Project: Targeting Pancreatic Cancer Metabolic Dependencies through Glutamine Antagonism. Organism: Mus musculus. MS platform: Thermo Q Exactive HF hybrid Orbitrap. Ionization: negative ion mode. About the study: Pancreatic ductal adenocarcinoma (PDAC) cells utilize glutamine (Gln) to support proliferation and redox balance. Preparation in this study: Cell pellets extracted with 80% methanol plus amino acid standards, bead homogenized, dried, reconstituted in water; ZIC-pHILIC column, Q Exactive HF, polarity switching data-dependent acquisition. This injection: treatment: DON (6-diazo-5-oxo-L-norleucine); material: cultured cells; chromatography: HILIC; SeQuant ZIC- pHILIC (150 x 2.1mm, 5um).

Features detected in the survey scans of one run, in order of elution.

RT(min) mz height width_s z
3.45 68.984 6.8e4 11 -
3.45 213.963 6.0e4 14 -
3.45 255.160 5.1e4 12 -
3.45 122.018 5.0e4 14 -
3.45 78.091 3.0e4 7 -
3.47 69.005 6.0e4 12 -
3.47 166.093 5.4e4 23 -
3.47 121.997 3.6e4 8 -
3.50 112.963 1.8e5 7 -
3.50 91.006 5.0e4 14 -
3.50 122.018 4.9e4 13 -
3.50 185.081 3.8e4 71 -
3.52 93.017 3.8e4 10 -
3.54 109.039 3.3e4 7 -
3.56 107.035 1.9e5 5 -
3.56 121.028 6.6e4 20 -
3.58 113.005 4.3e4 12 -
3.60 150.001 1.2e5 13 -
3.60 166.014 6.4e4 9 -
3.60 149.000 2.6e4 14 -
3.63 105.935 1.6e5 28 -
3.63 131.070 1.4e5 22 -
3.65 93.000 1.1e5 152 -
3.65 91.005 7.8e4 24 -
3.65 93.017 6.0e4 8 -
3.65 149.000 3.3e4 12 -
3.67 166.978 1.5e5 4 -
3.67 83.024 5.3e4 7 -
3.67 109.040 4.9e4 11 -
3.67 163.061 3.7e4 9 -
3.67 145.051 3.6e4 7 -
3.67 122.023 2.7e4 12 -
3.69 78.078 3.8e4 15 -
3.72 92.020 1.1e5 89 -
3.72 91.036 7.6e4 19 -
3.72 78.090 6.4e4 10 -
3.72 166.633 3.4e4 13 -
3.74 93.017 7.0e4 14 -
3.74 488.066 5.1e4 20 -
3.74 166.484 5.0e4 4 -
3.74 122.041 4.4e4 8 -
3.74 179.055 3.3e4 37 -
3.74 160.025 2.7e4 32 -
3.77 848.599 1.1e5 206 1
3.77 157.122 8.4e4 132 -
3.77 122.040 8.4e4 6 -
3.77 78.103 8.0e4 6 -
3.77 91.037 8.0e4 11 -
3.77 116.927 7.6e4 8 -
3.77 91.005 7.3e4 18 -
3.77 122.019 6.2e4 7 -
3.77 165.326 5.9e4 10 -
3.77 744.552 5.9e4 35 -
3.77 166.634 5.3e4 11 -
3.77 78.080 4.9e4 7 -
3.77 121.996 4.7e4 8 -
3.77 728.558 4.2e4 101 -
3.77 834.619 4.0e4 202 -
3.77 79.956 2.6e4 14 -
3.79 122.015 1.3e5 7 -
3.79 169.969 9.5e4 12 -
3.79 78.101 8.8e4 7 -
3.79 78.078 8.4e4 6 -
3.79 122.038 7.3e4 11 -
3.79 165.473 6.8e4 12 -
3.79 166.485 6.4e4 9 -
3.79 255.158 5.7e4 27 -
3.79 166.443 4.8e4 14 -
3.79 165.515 4.4e4 14 -
3.79 281.162 4.2e4 36 -
3.79 874.615 3.9e4 206 -
3.79 157.049 3.7e4 23 -
3.79 78.113 3.5e4 8 -
3.79 329.287 3.4e4 203 -
3.79 78.100 3.3e4 12 -
3.79 224.803 3.3e4 43 -
3.79 873.667 3.3e4 272 -
3.79 78.066 2.8e4 13 -
3.79 122.034 2.8e4 16 -
3.79 160.025 2.8e4 24 -
3.81 166.942 1.2e5 12 -
3.81 122.016 1.0e5 11 -
3.81 121.993 7.2e4 12 -
3.81 488.059 5.7e4 11 -
3.81 752.559 4.0e4 55 1
3.81 702.541 3.5e4 16 -
3.81 171.138 3.4e4 40 -
3.81 254.911 2.7e4 12 -
3.81 121.971 2.7e4 5 -
3.83 122.038 8.2e4 5 -
3.83 78.079 8.2e4 7 -
3.83 78.090 7.3e4 8 -
3.83 78.102 6.1e4 12 -
3.83 78.102 5.8e4 7 -
3.83 255.305 4.6e4 25 -
3.83 136.862 3.6e4 38 -
3.83 238.127 3.5e4 17 -
3.83 78.067 3.0e4 10 -
3.83 165.327 2.8e4 8 -
3.86 107.035 1.7e5 5 -
3.86 122.016 1.0e5 8 -
3.86 121.994 7.4e4 14 -
3.86 78.091 6.4e4 11 -
3.86 132.055 4.4e4 18 -
3.86 185.081 3.5e4 32 -
3.86 115.039 3.4e4 14 -
3.86 78.113 3.0e4 12 -
3.86 717.524 2.8e4 48 -
3.88 78.102 4.4e4 18 -
3.90 165.040 7.8e4 31 -
3.90 729.561 2.7e4 35 -
3.92 181.973 7.4e4 18 -
3.92 122.017 7.2e4 10 -
3.92 143.107 4.6e4 106 -
3.92 170.019 3.8e4 20 -
3.92 78.091 3.7e4 18 -
3.92 78.080 3.6e4 13 -
3.94 833.608 6.0e4 204 -
3.94 127.896 5.4e4 64 -
3.94 808.597 3.2e4 197 1
3.94 281.335 2.9e4 13 -
3.94 78.091 2.8e4 9 -
3.97 780.573 3.9e4 262 -
3.97 209.045 3.6e4 46 -
4.03 78.092 3.0e4 16 -
4.05 122.019 4.1e4 5 -
4.05 121.997 3.2e4 14 -
4.07 166.093 5.5e4 10 -
4.07 255.308 3.8e4 14 -
4.14 128.016 1.7e5 29 -
4.14 131.020 1.4e5 29 -
4.14 165.940 6.9e4 4 -
4.14 91.006 4.4e4 7 -
4.14 94.963 3.3e4 7 -
4.25 134.864 1.3e5 29 -
4.25 166.017 5.8e4 7 -
4.25 166.092 5.8e4 27 -
4.28 171.065 2.6e4 31 -
4.31 91.005 5.0e4 18 -
4.31 94.963 3.3e4 13 -
4.31 255.161 3.0e4 14 -
4.36 93.018 3.9e4 31 -
4.39 165.040 4.6e4 28 -
4.42 164.899 3.4e4 14 -
4.42 134.893 3.4e4 14 -
4.42 122.040 2.6e4 42 -
4.44 190.054 1.5e5 43 -
4.44 162.902 1.2e5 12 -
4.44 121.016 5.1e4 12 -
4.44 164.899 4.1e4 14 -
4.47 143.914 7.1e4 12 -
4.47 99.924 3.8e4 15 -
4.47 115.075 2.6e4 19 -
4.56 91.005 5.0e4 17 -
4.56 121.015 5.0e4 19 -
4.56 94.962 3.7e4 36 -
4.56 122.018 3.2e4 21 -
4.60 121.064 3.0e4 24 -
4.68 93.018 4.6e4 56 -
4.68 94.997 3.3e4 17 -
4.68 215.103 2.7e4 45 -
4.71 134.046 3.0e4 24 -
4.73 166.093 5.7e4 13 -
4.76 116.927 8.6e4 7 -
4.76 122.014 2.7e4 7 -
4.82 107.035 1.3e5 12 -
4.84 176.038 1.5e5 29 -
4.91 166.015 6.3e4 34 -
4.91 91.005 4.0e4 16 -
4.91 94.963 3.7e4 26 -
4.91 255.159 2.9e4 24 1
5.07 91.037 4.1e4 36 -
5.07 94.996 3.7e4 28 -
5.07 255.307 2.8e4 38 -
5.11 231.134 3.2e4 39 -
5.11 170.020 2.8e4 62 -
5.14 87.044 9.0e4 34 -
5.14 91.005 3.9e4 11 -
5.14 94.963 3.8e4 11 -
5.14 255.158 2.6e4 31 -
5.21 168.066 9.7e4 14 1
5.25 191.082 7.6e4 23 1
5.27 137.034 7.6e4 20 -
5.27 91.036 3.4e4 22 -
5.27 122.020 2.8e4 9 -
5.30 132.867 1.8e5 130 -
5.30 94.996 4.0e4 12 -
5.30 91.005 3.9e4 35 -
5.34 85.028 1.5e5 26 -
5.34 107.035 7.6e4 5 -
5.38 217.107 3.6e4 34 -
5.41 134.864 1.0e5 57 -
5.41 166.091 5.7e4 22 -
5.41 122.019 2.8e4 11 -
5.43 94.962 4.1e4 26 -
5.47 122.018 2.7e4 7 -
5.49 139.006 6.8e4 67 -
5.54 166.092 6.4e4 15 -
5.54 94.996 4.0e4 15 -
5.56 166.014 5.7e4 12 -
5.56 127.982 2.6e4 26 -
5.58 110.997 3.7e4 12 -
5.60 107.035 1.6e5 6 -
5.60 109.039 2.8e4 5 -
5.70 114.055 9.0e4 20 -
5.70 201.087 4.0e4 24 -
5.70 111.040 3.9e4 9 -
5.70 110.998 3.4e4 13 -
5.72 187.108 7.5e4 26 -
5.74 107.035 1.2e5 5 -
5.76 117.058 5.0e4 21 -
5.78 134.018 8.9e4 9 -
5.78 127.983 3.7e4 11 -
5.80 115.039 9.9e4 23 -
5.80 91.005 4.2e4 12 -
5.82 122.018 3.3e4 5 -
5.84 266.089 2.6e4 20 -
5.87 135.043 3.1e4 16 -
5.87 288.070 2.7e4 18 -
5.89 217.119 1.3e5 30 1
5.91 127.983 3.8e4 12 -
5.91 122.019 3.2e4 9 -
5.94 107.035 1.6e5 6 -
5.94 166.015 6.9e4 29 -
5.94 134.073 5.2e4 11 -
5.94 109.040 4.3e4 7 -
5.94 83.024 2.6e4 7 -
5.96 128.035 3.5e4 66 -
5.96 93.018 3.5e4 28 -
5.96 122.022 3.4e4 9 -
6.00 134.864 9.2e4 10 -
6.00 134.017 5.6e4 16 -
6.05 122.021 2.7e4 16 -
6.05 258.145 2.7e4 35 -
6.05 160.061 2.6e4 15 -
6.07 168.049 1.0e5 182 -
6.07 119.993 7.0e4 31 -
6.07 132.011 6.2e4 17 -
6.09 91.006 3.3e4 21 -
6.09 136.861 3.2e4 84 -
6.09 160.060 2.7e4 20 -
6.11 136.018 3.9e4 17 -
6.11 111.008 3.2e4 10 -
6.13 166.092 7.3e4 41 -
6.13 218.161 2.9e4 8 -
6.16 91.037 4.0e4 18 -
6.18 134.864 9.5e4 33 -
6.18 94.996 4.9e4 34 -
6.18 122.023 3.0e4 5 -
6.20 93.018 3.3e4 27 -
6.25 122.024 2.6e4 15 -
6.29 152.045 5.9e4 16 -
6.31 110.974 1.6e5 13 -
6.31 108.055 2.8e4 16 -
6.34 73.028 8.5e4 19 -
6.34 91.005 4.1e4 13 -
6.34 206.046 3.4e4 39 -
6.34 185.081 3.2e4 80 -
6.36 169.097 1.5e5 100 -
6.36 166.014 7.4e4 13 -
6.36 94.962 5.0e4 13 -
6.36 119.969 4.7e4 7 -
6.36 120.017 4.4e4 7 -
6.36 127.983 4.3e4 13 -
6.36 94.996 4.2e4 13 -
6.36 244.129 2.7e4 33 -
6.38 167.057 1.2e5 207 -
6.40 88.039 7.1e4 37 -
6.43 172.957 6.0e4 31 -
6.45 187.108 3.3e4 22 -
6.47 166.015 7.1e4 23 -
6.47 111.008 3.4e4 32 -
6.47 122.022 3.3e4 13 -
6.47 208.926 2.7e4 19 -
6.52 111.040 9.0e4 7 -
6.52 130.050 8.2e4 20 -
6.52 122.044 2.7e4 24 -
6.52 121.999 2.6e4 7 -
6.54 107.933 1.4e5 122 -
6.54 78.105 2.6e4 9 -
6.56 110.998 1.4e5 7 -
6.56 194.024 6.2e4 17 -
6.56 106.040 6.0e4 7 -
6.56 91.005 4.1e4 28 -
6.58 166.017 3.5e4 12 -
6.58 122.044 3.3e4 9 -
6.58 122.021 3.1e4 9 -
6.60 110.997 7.6e4 15 1
6.60 166.093 7.2e4 16 -
6.60 190.017 6.5e4 22 -
6.60 205.831 5.7e4 41 -
6.60 146.045 5.2e4 22 -
6.60 434.140 4.6e4 16 -
6.60 91.037 4.3e4 22 -
6.60 78.083 3.7e4 7 -
6.60 438.093 2.6e4 15 -
6.63 78.106 4.0e4 7 -
6.63 434.085 2.9e4 17 -
6.65 78.105 3.7e4 21 -
6.65 122.047 3.3e4 7 -
6.65 152.034 2.6e4 22 -
6.65 305.036 2.6e4 20 -
6.67 134.864 6.5e4 14 -
6.67 122.022 5.5e4 8 -
6.67 78.082 3.7e4 7 -
6.67 78.105 3.5e4 5 -
6.67 166.018 2.9e4 15 -
6.67 152.035 2.7e4 21 -
6.67 223.797 2.6e4 30 -
6.70 200.055 1.3e5 18 -
6.70 181.050 1.1e5 16 -
6.70 121.999 4.4e4 26 -
6.70 227.091 3.5e4 22 -
6.70 414.089 3.3e4 27 -
6.70 432.104 2.9e4 19 -
6.70 425.119 2.9e4 18 1
6.72 454.148 1.1e5 21 -
6.72 203.834 5.4e4 38 -
6.72 107.035 5.0e4 6 -
6.72 494.119 4.7e4 18 -
6.72 146.045 3.8e4 22 -
6.72 509.112 3.3e4 15 -
6.72 383.075 2.7e4 29 -
6.75 106.040 1.1e5 6 -
6.75 122.023 7.5e4 7 -
6.75 122.045 4.2e4 6 -
6.75 112.016 3.6e4 11 -
6.75 78.107 3.2e4 6 -
6.75 196.028 3.0e4 17 -
6.75 140.034 2.9e4 15 -
6.75 307.060 2.8e4 23 -
6.75 488.087 2.8e4 17 -
6.77 495.116 1.9e5 17 1
6.77 110.023 1.6e5 15 -
6.77 82.939 6.7e4 8 -
6.77 178.017 5.9e4 8 -
6.77 94.962 5.0e4 14 -
6.79 242.993 1.1e5 13 1
6.79 166.014 7.0e4 11 -
6.79 156.074 4.0e4 8 -
6.79 78.094 3.8e4 11 -
6.81 147.044 7.7e4 15 -
6.81 174.056 6.2e4 7 -
6.81 417.162 4.9e4 18 -
6.81 122.044 4.5e4 11 -
6.81 413.166 3.5e4 27 -
6.81 175.060 3.0e4 16 -
6.83 111.040 1.9e5 8 -
6.83 173.095 1.2e5 16 -
6.83 122.024 6.2e4 10 -
6.83 122.001 4.2e4 9 -
6.83 78.107 3.6e4 11 -
6.83 78.084 3.2e4 7 -
6.86 78.095 4.4e4 6 -
6.86 157.122 4.4e4 45 -
6.86 156.074 4.4e4 9 -
6.88 127.983 7.7e4 17 -
6.88 174.056 7.0e4 13 -
6.88 164.032 6.9e4 14 -
6.88 164.108 6.8e4 15 -
6.88 94.963 5.8e4 34 -
6.88 122.000 4.6e4 19 -
6.88 78.083 4.5e4 10 -
6.88 91.005 4.3e4 21 -
6.88 78.105 4.3e4 20 -
6.90 135.001 1.3e5 7 -
6.90 166.091 7.4e4 14 -
6.90 136.990 2.6e4 22 -
6.93 174.139 6.6e4 13 -
6.93 94.996 5.7e4 8 -
6.93 78.106 3.0e4 11 -
6.95 136.027 4.1e4 15 -
6.95 174.057 3.9e4 8 -
6.97 199.037 6.9e4 19 -
6.97 164.035 2.8e4 14 -
6.99 129.012 4.6e4 52 -
6.99 223.963 2.9e4 18 -
7.01 293.051 9.4e4 13 1
7.03 116.933 8.4e4 30 -
7.03 324.074 3.4e4 17 -
7.03 74.024 2.9e4 21 -
7.03 286.030 2.6e4 18 -
7.06 89.008 1.7e5 5 -
7.06 135.058 1.4e5 9 -
7.06 122.043 3.5e4 6 -
7.06 78.105 3.2e4 8 -
7.06 78.082 2.9e4 9 -
7.08 89.038 1.9e5 5 -
7.10 106.040 1.2e5 6 -
7.10 346.118 7.8e4 18 -
7.10 78.106 3.6e4 10 -
7.12 203.103 4.5e4 23 -
7.12 78.083 3.7e4 9 -
7.12 78.095 3.4e4 6 -
7.12 78.106 3.2e4 10 -
7.14 360.070 2.7e4 22 -
7.16 127.982 6.8e4 27 -
7.18 94.996 7.1e4 27 -
7.18 189.057 6.9e4 11 -
7.18 187.041 4.7e4 14 -
